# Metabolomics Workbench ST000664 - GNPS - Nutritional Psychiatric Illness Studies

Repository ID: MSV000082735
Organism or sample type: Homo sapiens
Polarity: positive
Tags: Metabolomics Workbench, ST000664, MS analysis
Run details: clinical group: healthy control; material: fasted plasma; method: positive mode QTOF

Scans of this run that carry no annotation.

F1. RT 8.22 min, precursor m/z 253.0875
mz <- c(253.091, 195.037, 152.990, 134.980, 116.969, 114.953, 88.938, 59.064)
intensity <- c(76, 999, 24, 57, 679, 25, 22, 404)

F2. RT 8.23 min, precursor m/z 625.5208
mz <- c(625.530, 608.243, 607.602, 590.516, 431.138, 431.118, 369.118, 340.282, 296.104, 295.101, 281.050, 237.083, 222.079, 221.086, 195.038, 149.048, 59.063)
intensity <- c(999, 147, 55, 136, 46, 240, 57, 14, 51, 122, 50, 340, 89, 191, 83, 9, 159)

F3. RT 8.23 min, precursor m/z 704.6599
mz <- c(704.663, 702.431, 686.568, 628.616, 419.354, 370.342, 369.343, 264.270, 262.260, 185.074, 184.074, 173.135, 86.094, 59.063)
intensity <- c(999, 19, 18, 13, 11, 20, 10, 17, 17, 12, 80, 9, 7, 105)

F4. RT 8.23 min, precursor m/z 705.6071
mz <- c(705.603, 629.614, 185.079, 184.081, 184.070, 60.066, 59.063)
intensity <- c(999, 147, 85, 20, 136, 28, 398)

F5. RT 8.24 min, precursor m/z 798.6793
mz <- c(780.666, 636.633, 618.617, 602.615, 600.604, 264.269, 250.256, 184.074)
intensity <- c(999, 54, 410, 23, 118, 168, 35, 91)

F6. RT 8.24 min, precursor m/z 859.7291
mz <- c(859.736, 801.679, 764.595, 640.605, 184.074)
intensity <- c(152, 999, 27, 30, 173)

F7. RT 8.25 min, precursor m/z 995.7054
mz <- c(995.706, 801.680, 184.074)
intensity <- c(217, 999, 128)

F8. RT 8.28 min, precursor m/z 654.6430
mz <- c(654.648, 637.318, 637.300, 630.557, 619.561, 609.598, 596.604, 594.192, 591.596, 250.249, 169.128, 59.062)
intensity <- c(999, 41, 164, 54, 40, 27, 99, 13, 26, 26, 21, 232)

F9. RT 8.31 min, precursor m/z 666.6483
mz <- c(666.643, 664.505, 649.567, 648.625, 631.558, 630.613, 590.583, 369.338, 341.297, 340.293, 339.287, 337.272, 318.300, 311.295, 300.294, 282.280, 264.267, 59.063)
intensity <- c(999, 8, 19, 132, 123, 17, 29, 98, 6, 10, 8, 55, 6, 17, 8, 14, 8, 86)

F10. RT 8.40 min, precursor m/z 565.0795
mz <- c(565.076, 371.053, 353.041, 329.008, 310.996, 268.948, 195.036)
intensity <- c(82, 999, 40, 138, 63, 27, 227)

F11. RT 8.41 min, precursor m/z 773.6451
mz <- c(773.642, 771.125, 756.596, 755.667, 755.647, 755.618, 712.625, 712.593, 632.628, 614.626, 392.390, 264.272, 184.073)
intensity <- c(999, 38, 9, 9, 25, 18, 21, 10, 419, 143, 13, 30, 171)

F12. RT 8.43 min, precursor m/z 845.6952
mz <- c(845.687, 837.676, 815.693, 787.660, 787.599, 786.597, 786.550, 778.596, 683.673, 184.073)
intensity <- c(883, 85, 28, 677, 999, 101, 27, 31, 51, 236)

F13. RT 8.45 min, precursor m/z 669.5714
mz <- c(669.579, 651.638, 369.336, 59.063)
intensity <- c(999, 63, 59, 488)

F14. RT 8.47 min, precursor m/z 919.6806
mz <- c(919.682, 888.658, 863.517, 859.557, 838.683, 837.672, 834.671, 778.603, 756.570, 654.611, 59.063)
intensity <- c(954, 31, 20, 29, 40, 999, 26, 253, 21, 73, 32)

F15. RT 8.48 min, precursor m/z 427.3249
mz <- c(427.329, 418.320, 409.322, 406.345, 344.995, 337.856, 324.320, 308.221, 295.203, 286.206, 264.268, 240.034, 233.079, 232.986, 222.017, 184.076, 180.957, 162.947, 118.922, 86.099)
intensity <- c(999, 299, 10, 20, 20, 12, 12, 11, 8, 8, 119, 38, 7, 27, 43, 35, 57, 115, 26, 17)

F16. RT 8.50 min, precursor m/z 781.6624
mz <- c(781.660, 779.136, 764.695, 764.611, 746.640, 746.614, 723.638, 723.575, 722.553, 722.526, 722.482, 721.597, 721.561, 721.530, 661.525, 648.628, 598.559, 598.501, 598.485, 598.458, 597.490, 592.490, 576.529, 576.513, 508.402, 429.384, 404.311, 361.278, 321.217, 282.290, 282.276, 185.098, 184.073, 146.986, 59.062)
intensity <- c(999, 7, 77, 14, 21, 35, 41, 27, 88, 20, 94, 158, 53, 162, 13, 52, 59, 66, 15, 40, 19, 12, 9, 18, 17, 42, 20, 14, 9, 16, 34, 26, 66, 14, 50)

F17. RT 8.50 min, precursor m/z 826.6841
mz <- c(816.703, 815.697, 808.695, 779.602, 778.608, 767.600, 654.612, 646.650, 184.074)
intensity <- c(40, 999, 33, 24, 256, 21, 147, 27, 381)

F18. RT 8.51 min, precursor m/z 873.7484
mz <- c(873.752, 815.697, 184.074)
intensity <- c(157, 999, 160)

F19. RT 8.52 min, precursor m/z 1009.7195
mz <- c(1009.719, 815.697, 184.073)
intensity <- c(292, 999, 109)

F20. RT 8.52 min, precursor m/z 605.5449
mz <- c(605.551, 603.678, 603.626, 587.591, 575.602, 411.044, 341.361, 283.284, 282.277, 268.265, 267.271, 265.272, 264.268, 254.246, 253.268, 252.267, 251.255, 250.255, 237.239, 236.234, 224.229, 217.018, 135.117, 95.087)
intensity <- c(999, 47, 29, 125, 49, 66, 18, 34, 53, 9, 11, 371, 353, 18, 38, 50, 21, 19, 36, 73, 12, 85, 11, 15)

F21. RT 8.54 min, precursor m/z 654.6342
mz <- c(654.634, 637.297, 636.622, 619.563, 618.618, 618.601, 581.242, 577.511, 549.487, 521.446, 495.444, 493.406, 411.341, 409.332, 409.318, 383.314, 383.297, 381.300, 355.282, 354.373, 339.290, 318.303, 300.294, 282.277, 268.262, 265.276, 264.271, 60.051, 59.062)
intensity <- c(999, 38, 362, 33, 48, 16, 12, 16, 87, 20, 33, 13, 10, 33, 12, 29, 10, 95, 107, 10, 18, 9, 57, 47, 9, 14, 41, 7, 8)

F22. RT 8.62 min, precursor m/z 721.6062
mz <- c(721.605, 622.613, 604.609, 604.573, 586.571, 580.576, 580.539, 579.536, 451.226, 451.207, 370.353, 369.355, 185.075, 184.076, 60.069, 59.064)
intensity <- c(999, 50, 79, 13, 10, 8, 70, 20, 32, 11, 15, 31, 10, 15, 7, 193)

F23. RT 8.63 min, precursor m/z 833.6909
mz <- c(833.687, 829.718, 816.681, 815.698, 814.715, 792.611, 790.593, 779.614, 778.607, 775.621, 774.565, 774.528, 774.504, 771.550, 671.599, 668.654, 654.611, 650.588, 650.528, 616.504, 562.443, 546.462, 545.468, 536.448, 520.447, 186.077, 185.083, 184.074, 59.064)
intensity <- c(999, 113, 18, 92, 14, 15, 6, 7, 17, 5, 26, 10, 15, 6, 19, 9, 11, 21, 24, 10, 8, 5, 7, 15, 9, 6, 5, 72, 22)

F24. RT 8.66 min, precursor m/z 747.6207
mz <- c(747.612, 745.206, 712.533, 648.658, 648.628, 646.570, 630.612, 612.608, 606.560, 600.603, 553.403, 433.356, 370.346, 369.347, 264.266, 262.251, 185.071, 184.073, 59.063)
intensity <- c(999, 15, 5, 9, 62, 7, 228, 26, 8, 6, 6, 8, 9, 5, 12, 48, 5, 28, 79)

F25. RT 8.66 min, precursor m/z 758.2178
mz <- c(758.219, 741.184, 503.107, 429.088, 415.038, 359.021, 355.070, 341.019, 326.972, 299.061, 295.100, 281.051, 266.998, 221.084, 207.031, 184.074, 149.046, 147.066)
intensity <- c(999, 6, 115, 81, 57, 5, 47, 67, 11, 20, 8, 128, 15, 24, 10, 109, 6, 15)

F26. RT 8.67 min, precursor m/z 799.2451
mz <- c(799.245, 782.559, 760.580, 758.558, 605.072, 587.057, 411.045, 393.039, 217.018, 184.072, 59.063)
intensity <- c(999, 30, 21, 24, 272, 71, 776, 35, 465, 58, 91)

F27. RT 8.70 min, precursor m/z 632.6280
mz <- c(632.631, 614.617, 431.384, 430.377, 429.373, 366.372, 284.292, 280.258, 268.301, 266.286, 264.270, 263.259, 262.258)
intensity <- c(999, 173, 5, 18, 10, 7, 20, 6, 19, 128, 14, 38, 20)

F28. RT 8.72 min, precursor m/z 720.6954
mz <- c(720.696, 703.563, 690.639, 662.504, 660.595, 644.624, 605.549, 579.531, 579.495, 369.352, 264.264, 184.072, 161.137, 59.064)
intensity <- c(999, 6, 6, 13, 6, 32, 7, 124, 6, 49, 5, 22, 7, 102)

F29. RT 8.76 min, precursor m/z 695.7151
mz <- c(619.620, 580.535, 59.063)
intensity <- c(70, 999, 224)

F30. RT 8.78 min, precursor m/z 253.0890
mz <- c(253.090, 195.036, 152.989, 134.979, 116.969, 59.063)
intensity <- c(116, 999, 29, 57, 617, 378)

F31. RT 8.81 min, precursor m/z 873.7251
mz <- c(873.723, 870.956, 870.926, 838.691, 837.665, 823.665, 815.743, 815.690, 770.572, 711.699, 703.541, 253.091, 237.084, 195.036, 184.070, 116.968, 59.063)
intensity <- c(999, 11, 11, 32, 44, 14, 19, 213, 36, 7, 6, 10, 14, 300, 32, 20, 32)

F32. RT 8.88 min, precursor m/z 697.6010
mz <- c(697.600, 680.562, 582.543, 370.356, 369.349, 312.226, 311.220, 294.215, 293.212, 176.158, 161.133, 149.134, 135.115, 59.063)
intensity <- c(958, 225, 98, 999, 553, 80, 100, 76, 120, 23, 31, 31, 25, 199)

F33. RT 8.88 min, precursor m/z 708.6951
mz <- c(708.692, 690.683, 673.586, 663.458, 632.631, 593.583, 593.494, 575.497, 547.467, 521.455, 519.440, 493.428, 491.411, 465.395, 463.375, 437.362, 411.344, 409.333, 264.263, 245.223, 155.146, 59.063)
intensity <- c(999, 5, 5, 7, 47, 9, 6, 13, 38, 10, 108, 22, 97, 27, 29, 38, 116, 21, 11, 5, 6, 126)

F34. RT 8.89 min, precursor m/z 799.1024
mz <- c(799.107, 605.070, 587.066, 411.046, 393.035, 217.018)
intensity <- c(130, 295, 51, 999, 36, 474)

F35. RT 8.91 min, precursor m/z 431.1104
mz <- c(431.115, 237.083, 195.035, 134.977, 116.968)
intensity <- c(106, 999, 658, 24, 144)

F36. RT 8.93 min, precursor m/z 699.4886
mz <- c(699.490, 682.593, 682.557, 619.545, 601.512, 579.533, 447.252, 429.233, 370.356, 369.353, 195.038, 120.969, 59.062)
intensity <- c(999, 9, 7, 8, 261, 206, 5, 22, 101, 71, 6, 7, 7)

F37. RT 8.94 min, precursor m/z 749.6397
mz <- c(747.219, 650.642, 632.629, 614.621, 451.364, 433.348, 432.346, 282.280, 264.267, 59.063)
intensity <- c(25, 285, 999, 77, 29, 64, 45, 38, 221, 150)

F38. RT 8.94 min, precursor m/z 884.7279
mz <- c(884.724, 867.705, 849.715, 849.668, 826.673, 824.689, 824.658, 824.499, 765.597, 690.593, 672.615, 639.482, 627.468, 613.523, 613.479, 611.457, 601.520, 601.492, 599.526, 599.495, 597.512, 597.483, 591.486, 589.476, 587.464, 585.463, 585.436, 573.487, 571.466, 565.488, 563.466, 549.486, 547.448, 523.486, 184.074, 135.128)
intensity <- c(999, 243, 18, 24, 22, 13, 12, 23, 11, 9, 7, 19, 9, 11, 63, 19, 14, 19, 16, 73, 12, 62, 21, 104, 181, 7, 19, 61, 17, 9, 59, 22, 7, 8, 10, 8)

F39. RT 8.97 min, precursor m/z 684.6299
mz <- c(666.660, 649.612, 649.587, 579.526, 578.524, 577.511, 537.459, 525.471, 524.474, 523.482, 439.361, 427.349, 411.332, 410.337, 410.326, 409.319, 387.358, 386.363, 385.357, 385.333, 384.319, 369.376, 369.340, 368.333, 367.337, 361.305, 327.308, 313.281, 287.271, 219.209, 163.149, 149.131, 137.133, 135.118, 97.106, 59.062)
intensity <- c(73, 378, 999, 294, 23, 45, 87, 280, 86, 86, 158, 78, 324, 76, 182, 228, 274, 185, 37, 295, 324, 54, 302, 36, 36, 36, 68, 67, 127, 42, 48, 23, 33, 87, 28, 111)

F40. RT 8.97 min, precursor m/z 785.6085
mz <- c(768.635, 768.602, 750.658, 750.607, 749.611, 726.553, 725.572, 672.628, 600.501, 598.493, 597.481, 574.489, 490.403, 489.387, 488.386, 464.380, 432.346, 337.274, 185.079, 184.074, 125.003, 59.062)
intensity <- c(55, 61, 33, 99, 33, 48, 86, 47, 78, 88, 39, 48, 118, 115, 97, 43, 87, 29, 95, 999, 31, 65)
